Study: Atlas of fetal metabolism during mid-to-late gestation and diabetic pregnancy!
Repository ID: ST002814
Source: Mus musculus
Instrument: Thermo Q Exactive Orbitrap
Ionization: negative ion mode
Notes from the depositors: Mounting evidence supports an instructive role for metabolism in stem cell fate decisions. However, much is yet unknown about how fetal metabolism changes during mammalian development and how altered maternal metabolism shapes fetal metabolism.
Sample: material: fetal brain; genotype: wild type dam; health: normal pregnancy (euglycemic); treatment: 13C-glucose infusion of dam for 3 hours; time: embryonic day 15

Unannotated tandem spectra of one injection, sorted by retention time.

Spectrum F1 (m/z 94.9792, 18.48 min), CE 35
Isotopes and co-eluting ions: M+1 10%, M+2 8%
> 94.979 (58)
> 76.969 (100)

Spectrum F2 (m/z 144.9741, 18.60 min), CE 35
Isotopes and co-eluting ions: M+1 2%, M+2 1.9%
> 100.984 (19)
> 99.041 (6)
> 60.992 (14)
> 56.994 (100)

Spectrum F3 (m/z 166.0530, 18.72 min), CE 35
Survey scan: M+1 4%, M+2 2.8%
> 166.053 (100)
> 140.977 (15)
> 122.966 (29)
> 80.964 (3)
> 79.956 (35)
> 68.994 (22)
> 60.992 (10)
> 56.994 (2)

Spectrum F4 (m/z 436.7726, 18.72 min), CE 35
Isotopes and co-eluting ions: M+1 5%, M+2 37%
> 254.872 (3)
> 236.860 (100)

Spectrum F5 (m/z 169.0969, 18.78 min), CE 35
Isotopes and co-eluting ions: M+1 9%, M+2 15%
> 169.097 (100)
> 142.121 (8)
> 125.096 (24)
> 113.109 (9)
> 111.076 (8)
> 54.075 (7)

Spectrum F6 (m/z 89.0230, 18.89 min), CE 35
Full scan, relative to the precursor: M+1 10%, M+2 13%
> 89.023 (100)
> 87.008 (5)
> 71.012 (3)

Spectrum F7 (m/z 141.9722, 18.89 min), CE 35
> 97.982 (100)
> 97.963 (27)
> 74.966 (45)
> 60.992 (54)

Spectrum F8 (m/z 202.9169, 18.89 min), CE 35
> 178.932 (3)
> 130.937 (3)
> 120.971 (7)
> 114.964 (24)
> 99.041 (5)
> 72.968 (11)
> 59.984 (21)
> 56.994 (100)

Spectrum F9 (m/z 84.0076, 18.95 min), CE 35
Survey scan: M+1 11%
> 70.387 (100)
> 59.144 (89)
> 58.341 (83)
> 53.257 (97)

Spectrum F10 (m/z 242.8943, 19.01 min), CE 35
> 235.951 (8)
> 198.903 (15)
> 172.924 (21)
> 154.914 (53)
> 153.098 (7)
> 104.138 (7)
> 60.992 (100)
> 59.012 (8)

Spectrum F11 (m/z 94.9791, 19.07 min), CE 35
> 94.979 (56)
> 76.969 (100)

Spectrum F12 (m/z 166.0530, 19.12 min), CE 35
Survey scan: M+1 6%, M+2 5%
> 166.053 (100)
> 140.977 (4)
> 122.966 (6)
> 80.964 (3)
> 79.956 (33)
> 68.994 (21)
> 60.992 (2)

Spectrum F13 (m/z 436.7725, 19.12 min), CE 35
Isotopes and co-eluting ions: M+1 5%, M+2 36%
> 254.871 (4)
> 236.860 (100)
> 72.968 (4)

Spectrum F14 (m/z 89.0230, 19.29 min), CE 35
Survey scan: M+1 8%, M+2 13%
> 89.023 (100)
> 73.010 (4)
> 71.012 (5)
> 62.009 (2)
> 59.012 (4)

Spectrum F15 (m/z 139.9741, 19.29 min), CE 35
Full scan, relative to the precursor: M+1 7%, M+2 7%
> 95.984 (100)
> 78.958 (15)
> 74.992 (6)
> 72.968 (12)
> 60.992 (67)

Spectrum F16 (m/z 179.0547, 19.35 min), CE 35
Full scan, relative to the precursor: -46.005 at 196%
> 179.055 (74)
> 161.044 (53)
> 108.932 (73)
> 94.991 (50)
> 90.969 (26)
> 90.922 (55)
> 87.007 (100)
> 78.957 (51)

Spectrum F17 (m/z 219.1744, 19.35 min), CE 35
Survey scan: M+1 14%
> 219.175 (100)
> 60.992 (2)

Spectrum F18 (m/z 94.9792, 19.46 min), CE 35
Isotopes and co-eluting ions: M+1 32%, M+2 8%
> 94.979 (60)
> 76.969 (100)

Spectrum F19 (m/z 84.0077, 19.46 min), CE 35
> 80.925 (100)
> 50.927 (84)

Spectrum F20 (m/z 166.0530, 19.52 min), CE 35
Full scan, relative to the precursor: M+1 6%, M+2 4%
> 166.053 (100)
> 80.964 (3)
> 79.956 (34)
> 68.994 (17)

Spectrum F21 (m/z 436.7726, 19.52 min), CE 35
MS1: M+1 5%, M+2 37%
> 254.870 (4)
> 236.860 (100)
> 72.968 (4)

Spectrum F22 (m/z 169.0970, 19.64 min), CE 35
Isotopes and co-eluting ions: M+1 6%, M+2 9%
> 169.097 (100)
> 142.122 (6)
> 142.093 (6)
> 127.944 (6)
> 125.096 (12)
> 71.012 (6)
> 68.013 (6)
> 67.021 (4)
> 55.930 (4)

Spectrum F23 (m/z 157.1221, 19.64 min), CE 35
> 157.122 (100)
> 113.059 (5)
> 90.970 (18)
> 81.041 (3)
> 80.053 (3)
> 75.993 (14)
> 74.992 (68)

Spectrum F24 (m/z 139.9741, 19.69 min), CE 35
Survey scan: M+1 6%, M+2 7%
> 95.984 (100)
> 78.958 (35)
> 74.992 (18)
> 72.968 (24)
> 60.992 (73)

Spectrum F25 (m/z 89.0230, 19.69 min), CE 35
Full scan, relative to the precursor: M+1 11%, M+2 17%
> 89.023 (100)
> 81.883 (2)
> 80.016 (2)
> 68.948 (3)
> 59.012 (3)

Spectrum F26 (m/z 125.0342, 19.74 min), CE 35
> 100.348 (85)
> 61.407 (84)
> 61.264 (70)
> 60.726 (100)
> 59.826 (71)

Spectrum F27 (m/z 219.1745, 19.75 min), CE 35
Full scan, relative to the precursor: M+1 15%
> 219.175 (100)
> 60.992 (1)

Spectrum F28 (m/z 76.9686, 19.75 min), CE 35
> 76.969 (100)
> 59.984 (3)
> 59.966 (1)

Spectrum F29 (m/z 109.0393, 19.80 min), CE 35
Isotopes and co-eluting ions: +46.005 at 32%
> 101.822 (83)
> 88.070 (77)
> 84.799 (82)
> 77.714 (91)
> 76.918 (88)
> 68.772 (100)
> 63.303 (66)
> 57.298 (92)
> 55.850 (70)

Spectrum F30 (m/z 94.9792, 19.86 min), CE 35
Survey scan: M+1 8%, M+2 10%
> 94.979 (58)
> 76.969 (100)

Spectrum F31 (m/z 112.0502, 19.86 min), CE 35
> 112.050 (100)
> 94.980 (7)
> 68.994 (47)

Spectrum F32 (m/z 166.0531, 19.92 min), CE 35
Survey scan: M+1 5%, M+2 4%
> 166.053 (100)
> 140.977 (1)
> 122.966 (3)
> 80.964 (3)
> 79.956 (36)
> 68.994 (13)

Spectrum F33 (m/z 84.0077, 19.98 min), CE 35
> 64.991 (97)
> 62.914 (100)
> 60.267 (96)
> 56.777 (90)
> 52.520 (94)

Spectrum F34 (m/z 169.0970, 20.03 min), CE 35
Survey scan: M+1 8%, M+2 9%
> 169.097 (100)
> 137.901 (5)
> 125.095 (13)
> 94.991 (5)
> 71.012 (4)

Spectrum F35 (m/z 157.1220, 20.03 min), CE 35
> 157.122 (80)
> 113.059 (7)
> 90.970 (100)
> 78.958 (3)
> 75.993 (8)
> 74.992 (58)

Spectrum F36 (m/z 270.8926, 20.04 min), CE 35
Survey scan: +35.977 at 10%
> 270.892 (100)
> 260.097 (4)
> 252.881 (19)
> 166.054 (7)

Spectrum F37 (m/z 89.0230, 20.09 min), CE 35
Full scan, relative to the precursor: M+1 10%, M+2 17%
> 89.023 (100)
> 73.010 (4)
> 71.012 (3)
> 53.939 (2)

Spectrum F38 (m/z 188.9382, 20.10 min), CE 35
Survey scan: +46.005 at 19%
> 188.938 (100)
> 148.960 (9)
> 136.052 (5)
> 114.963 (13)
> 96.001 (4)
> 59.984 (6)
> 56.994 (67)
> 56.000 (4)

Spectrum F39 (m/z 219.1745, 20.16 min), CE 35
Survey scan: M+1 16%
> 219.272 (1)
> 219.251 (1)
> 219.220 (1)
> 219.175 (100)
> 219.139 (1)
> 219.090 (1)

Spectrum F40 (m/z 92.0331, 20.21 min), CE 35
> 92.033 (100)
> 84.522 (7)
> 74.022 (10)
> 66.223 (8)

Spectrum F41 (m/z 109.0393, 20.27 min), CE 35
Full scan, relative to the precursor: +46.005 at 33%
> 95.296 (100)
> 73.633 (99)
> 64.934 (84)
> 58.698 (92)
> 52.503 (75)

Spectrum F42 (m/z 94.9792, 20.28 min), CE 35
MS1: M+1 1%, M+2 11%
> 94.979 (63)
> 76.969 (100)

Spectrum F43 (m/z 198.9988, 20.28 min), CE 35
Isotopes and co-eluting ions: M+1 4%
> 154.959 (11)
> 146.986 (16)
> 128.995 (100)
> 68.994 (25)
> 60.992 (3)
> 58.992 (25)

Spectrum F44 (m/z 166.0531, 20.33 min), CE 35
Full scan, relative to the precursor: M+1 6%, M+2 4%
> 166.053 (100)
> 140.977 (3)
> 122.966 (6)
> 80.964 (3)
> 79.956 (31)
> 68.994 (12)
> 60.992 (2)

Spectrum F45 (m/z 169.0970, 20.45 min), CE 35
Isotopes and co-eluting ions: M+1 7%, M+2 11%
> 169.097 (100)
> 125.095 (7)
> 71.012 (10)
> 63.051 (7)

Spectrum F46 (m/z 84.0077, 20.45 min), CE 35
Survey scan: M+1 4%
> 79.951 (87)
> 78.402 (100)
> 60.977 (87)
> 56.443 (76)
> 53.039 (73)

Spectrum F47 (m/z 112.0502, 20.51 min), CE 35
> 112.050 (100)
> 79.014 (5)
> 77.112 (5)
> 68.994 (37)

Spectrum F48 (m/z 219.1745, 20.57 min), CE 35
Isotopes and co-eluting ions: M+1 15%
> 219.175 (100)
> 78.958 (1)

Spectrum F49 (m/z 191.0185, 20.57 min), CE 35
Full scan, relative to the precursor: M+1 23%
> 168.960 (23)
> 164.938 (45)
> 135.139 (19)
> 111.007 (100)
> 90.970 (18)
> 87.007 (83)
> 85.028 (33)

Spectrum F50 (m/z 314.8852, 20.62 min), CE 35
> 314.886 (70)
> 296.904 (8)
> 296.874 (100)
> 290.988 (8)
> 274.892 (12)
> 188.109 (7)
> 69.962 (5)

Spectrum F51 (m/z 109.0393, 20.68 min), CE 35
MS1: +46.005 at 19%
> 96.291 (100)
> 80.743 (94)
> 75.053 (84)
> 74.434 (79)
> 66.813 (81)
> 57.152 (82)

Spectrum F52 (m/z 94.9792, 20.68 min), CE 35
> 94.979 (65)
> 76.969 (100)

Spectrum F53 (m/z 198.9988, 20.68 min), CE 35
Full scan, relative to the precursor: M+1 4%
> 154.959 (14)
> 146.986 (14)
> 128.995 (100)
> 68.994 (23)
> 58.992 (20)

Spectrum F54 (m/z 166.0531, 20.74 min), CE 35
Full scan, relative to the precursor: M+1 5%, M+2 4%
> 166.053 (100)
> 140.977 (4)
> 122.966 (6)
> 80.964 (3)
> 79.956 (34)
> 68.994 (10)
> 60.992 (2)

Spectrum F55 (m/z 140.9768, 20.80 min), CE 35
> 75.993 (8)
> 74.992 (100)
> 56.994 (6)

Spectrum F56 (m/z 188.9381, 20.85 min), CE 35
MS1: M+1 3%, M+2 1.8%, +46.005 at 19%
> 188.938 (100)
> 186.132 (3)
> 162.959 (5)
> 148.961 (12)
> 135.005 (3)
> 114.963 (15)
> 99.041 (3)
> 98.940 (3)
> 59.984 (13)
> 56.994 (65)
> 52.009 (2)

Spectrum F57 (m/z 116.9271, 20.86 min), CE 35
> 116.927 (100)
> 99.924 (15)
> 99.919 (2)
> 74.992 (8)
> 73.028 (23)
> 72.968 (29)
> 60.992 (80)
> 59.012 (3)

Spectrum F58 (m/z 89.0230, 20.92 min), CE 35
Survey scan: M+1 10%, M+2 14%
> 89.023 (100)
> 73.010 (3)
> 59.012 (3)

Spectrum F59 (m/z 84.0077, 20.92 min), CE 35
> 72.497 (100)
> 55.435 (91)
> 51.535 (92)

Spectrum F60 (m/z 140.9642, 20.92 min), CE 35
> 75.993 (6)
> 74.992 (100)
> 60.992 (3)
> 56.995 (7)

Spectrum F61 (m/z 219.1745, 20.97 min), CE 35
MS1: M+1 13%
> 219.258 (1)
> 219.217 (1)
> 219.212 (1)
> 219.175 (100)
> 219.079 (1)

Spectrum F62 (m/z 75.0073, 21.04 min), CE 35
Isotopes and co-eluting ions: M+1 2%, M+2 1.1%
> 75.007 (100)
> 71.355 (2)
> 51.989 (2)

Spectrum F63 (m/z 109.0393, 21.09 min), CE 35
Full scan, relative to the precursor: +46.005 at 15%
> 83.049 (100)
> 67.039 (83)
> 65.886 (84)

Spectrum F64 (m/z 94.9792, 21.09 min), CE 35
> 94.979 (63)
> 76.969 (100)

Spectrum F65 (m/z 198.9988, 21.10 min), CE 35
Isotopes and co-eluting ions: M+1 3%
> 180.956 (4)
> 154.959 (15)
> 146.986 (12)
> 130.992 (3)
> 128.995 (100)
> 78.958 (5)
> 68.994 (24)
> 58.992 (23)

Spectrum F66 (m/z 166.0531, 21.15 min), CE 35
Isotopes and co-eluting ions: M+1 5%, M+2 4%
> 166.053 (100)
> 140.977 (3)
> 122.966 (6)
> 80.964 (3)
> 79.956 (37)
> 68.994 (11)
> 60.992 (2)

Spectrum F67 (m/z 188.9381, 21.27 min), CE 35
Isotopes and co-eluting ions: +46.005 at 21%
> 188.938 (100)
> 148.960 (11)
> 126.086 (3)
> 114.963 (8)
> 59.984 (9)
> 59.012 (3)
> 56.994 (60)

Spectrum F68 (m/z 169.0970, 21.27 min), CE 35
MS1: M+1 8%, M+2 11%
> 169.097 (100)
> 150.937 (7)
> 142.122 (7)
> 125.096 (9)
> 75.921 (5)
> 71.012 (6)

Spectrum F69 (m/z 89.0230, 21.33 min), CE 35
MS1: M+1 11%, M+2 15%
> 89.023 (100)
> 87.008 (3)
> 85.982 (2)
> 73.010 (3)
> 59.012 (4)
> 55.898 (2)

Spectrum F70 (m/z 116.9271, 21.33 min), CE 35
> 116.927 (100)
> 99.924 (16)
> 99.086 (2)
> 90.970 (3)
> 74.992 (7)
> 73.028 (29)
> 72.968 (31)
> 71.953 (2)
> 60.992 (74)
> 59.012 (5)
> 55.964 (2)

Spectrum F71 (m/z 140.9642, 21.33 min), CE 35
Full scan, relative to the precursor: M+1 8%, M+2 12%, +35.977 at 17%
> 140.965 (3)
> 122.966 (3)
> 75.993 (7)
> 74.992 (100)
> 56.994 (5)

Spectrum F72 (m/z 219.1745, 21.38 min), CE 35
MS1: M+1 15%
> 219.175 (100)
> 78.958 (1)

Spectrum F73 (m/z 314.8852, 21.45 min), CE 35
> 314.883 (67)
> 296.874 (100)
> 274.891 (9)
> 93.880 (5)
> 70.919 (5)

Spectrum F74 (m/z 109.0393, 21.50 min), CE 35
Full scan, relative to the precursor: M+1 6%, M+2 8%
> 105.800 (100)
> 85.893 (88)
> 82.245 (88)
> 79.353 (87)
> 75.301 (93)
> 70.318 (88)
> 66.534 (91)
> 66.109 (86)
